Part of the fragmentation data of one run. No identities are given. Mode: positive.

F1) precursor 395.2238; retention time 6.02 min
85.1012	67
151.1495	71
162.0448	73
229.1282	117
250.3002	63
328.0442	75
371.0281	61
377.2092	63
379.2462	69
395.2239	999

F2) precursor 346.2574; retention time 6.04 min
81.0698	679
84.0870	999
101.0258	691
209.1591	579
229.0324	617
253.1810	715
291.1977	604
293.2107	715
313.2376	839
344.2667	715

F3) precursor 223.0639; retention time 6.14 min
143.0083	141
149.0574	149
156.1614	207
165.1039	149
199.1294	133
209.0180	207
213.0759	137
214.9770	141
219.1042	207
223.0630	999

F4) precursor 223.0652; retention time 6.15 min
95.0874	237
97.9882	296
147.1155	322
185.0343	388
194.0917	276
200.0967	355
208.0348	256
211.1134	348
220.0602	217
223.0639	999

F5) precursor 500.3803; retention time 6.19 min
117.0935	410
175.1381	182
233.1723	205
279.1668	148
291.2098	198
329.1366	167
475.3088	144
483.3524	999
484.3586	163
500.3747	813

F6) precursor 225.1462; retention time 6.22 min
113.0958	90
116.0038	111
121.0986	137
141.1279	105
152.0408	90
173.1058	96
181.1000	90
185.0516	105
189.1694	90
225.1468	999

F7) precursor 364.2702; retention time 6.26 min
95.0500	542
95.0865	456
149.0258	999
161.1313	481
223.0575	691
251.0912	444
305.1837	444
323.1200	604
327.2645	506
337.1646	456

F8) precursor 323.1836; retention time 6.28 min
95.0180	302
109.1036	206
195.0634	158
249.1453	508
263.1247	158
305.1761	184
305.2258	202
307.1873	166
321.2436	999
323.1818	977

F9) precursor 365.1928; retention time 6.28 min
81.0719	708
121.1042	533
124.0038	341
137.0961	666
149.0159	341
225.0746	425
249.2599	325
347.1852	408
363.2546	425
365.1951	999

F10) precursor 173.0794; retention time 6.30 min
122.0201	142
132.0498	114
149.9421	145
150.0144	584
161.0597	145
168.0247	156
168.9203	107
169.0043	159
169.1008	118
173.0794	999

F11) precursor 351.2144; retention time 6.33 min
95.0856	48
195.0657	51
237.1092	62
249.1486	96
251.1220	66
263.1639	71
265.1445	53
291.1902	52
349.1979	339
351.2121	999

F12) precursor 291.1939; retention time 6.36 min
162.9991	89
187.1127	102
199.1724	105
215.1081	94
233.1923	110
257.1825	94
273.1455	118
275.2037	97
289.1844	118
291.1918	999

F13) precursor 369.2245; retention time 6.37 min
135.0784	204
137.0568	227
165.0895	124
221.1540	121
225.0756	179
273.1338	144
281.1413	131
367.2114	764
367.2576	187
369.2295	999

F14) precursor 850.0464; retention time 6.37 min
120.0801	68
175.9900	138
245.9369	53
563.9746	83
655.9773	55
675.9780	195
808.0009	999
809.0082	137
809.9985	63
850.0485	360

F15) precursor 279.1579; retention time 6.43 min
95.0851	104
121.1057	104
123.1082	160
148.8995	111
149.0241	369
158.0872	104
167.0003	115
224.0921	125
251.1150	122
279.1592	999

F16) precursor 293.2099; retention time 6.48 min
95.0485	135
123.1175	109
148.0750	95
182.1190	90
230.0480	98
245.2323	114
275.2024	95
277.2164	241
291.1923	207
293.2097	999

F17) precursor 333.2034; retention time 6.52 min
81.0313	49
127.0670	50
143.0485	67
212.1442	49
254.0984	50
290.7141	49
296.2351	95
331.1831	51
331.1979	49
333.2065	999

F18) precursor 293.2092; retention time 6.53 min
149.0559	94
165.1267	113
211.1713	87
235.1676	99
237.1865	101
275.2060	108
276.1988	87
277.2124	193
291.1895	230
293.2112	999

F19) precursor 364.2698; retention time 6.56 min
77.0056	726
81.0358	833
93.0688	666
113.0611	984
173.0986	833
237.0775	818
239.0932	802
248.1347	696
327.2677	999
364.2665	848

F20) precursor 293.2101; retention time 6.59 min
85.0629	94
95.0520	142
99.0822	96
135.0730	107
137.0953	127
221.1525	131
235.1673	103
277.2231	134
291.1976	329
293.2076	999

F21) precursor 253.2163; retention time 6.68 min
81.0704	163
97.9768	114
121.1055	118
139.1099	131
168.9898	127
189.1513	127
193.1384	111
211.1125	111
217.1908	209
253.2138	999

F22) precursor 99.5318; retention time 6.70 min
80.9810	841
87.0069	999
88.0234	605
90.9489	815
97.0090	815
97.0291	815

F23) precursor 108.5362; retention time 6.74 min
96.0094	999
96.0901	221

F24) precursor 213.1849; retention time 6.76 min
95.0880	198
113.1024	193
144.9794	193
147.0571	207
177.1678	460
189.0507	221
191.0474	249
195.1367	203
207.0564	272
213.1819	999

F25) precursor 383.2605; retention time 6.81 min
102.0591	39
155.0463	42
223.1776	48
239.0806	39
273.1351	50
291.1570	51
313.1705	46
360.2419	43
381.2454	405
383.2579	999

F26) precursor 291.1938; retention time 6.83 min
109.1064	71
139.0797	90
171.0118	83
173.0091	69
193.0042	110
194.0943	69
251.1326	129
259.1758	69
281.1411	87
291.1967	999

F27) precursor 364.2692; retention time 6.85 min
95.0145	868
97.0651	631
99.0442	999
109.0264	657
123.0815	920
127.0796	933
237.0755	736
251.0899	683
277.2220	749
345.2908	815

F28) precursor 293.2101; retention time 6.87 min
85.0650	100
89.0594	70
95.0479	116
97.0655	71
109.0670	88
123.0803	88
179.0674	92
277.2208	141
291.1938	378
293.2075	999

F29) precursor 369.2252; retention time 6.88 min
125.0206	328
149.0927	102
151.0731	133
179.0761	120
179.1063	181
207.1341	235
333.7006	106
367.1841	350
367.2642	131
369.2244	999

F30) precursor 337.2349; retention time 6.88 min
125.0187	119
195.0990	47
221.1539	39
235.1625	53
249.1813	65
327.9157	42
335.1833	115
335.2190	975
335.3073	62
337.2336	999

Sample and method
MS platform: maXis
Run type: blank
Project: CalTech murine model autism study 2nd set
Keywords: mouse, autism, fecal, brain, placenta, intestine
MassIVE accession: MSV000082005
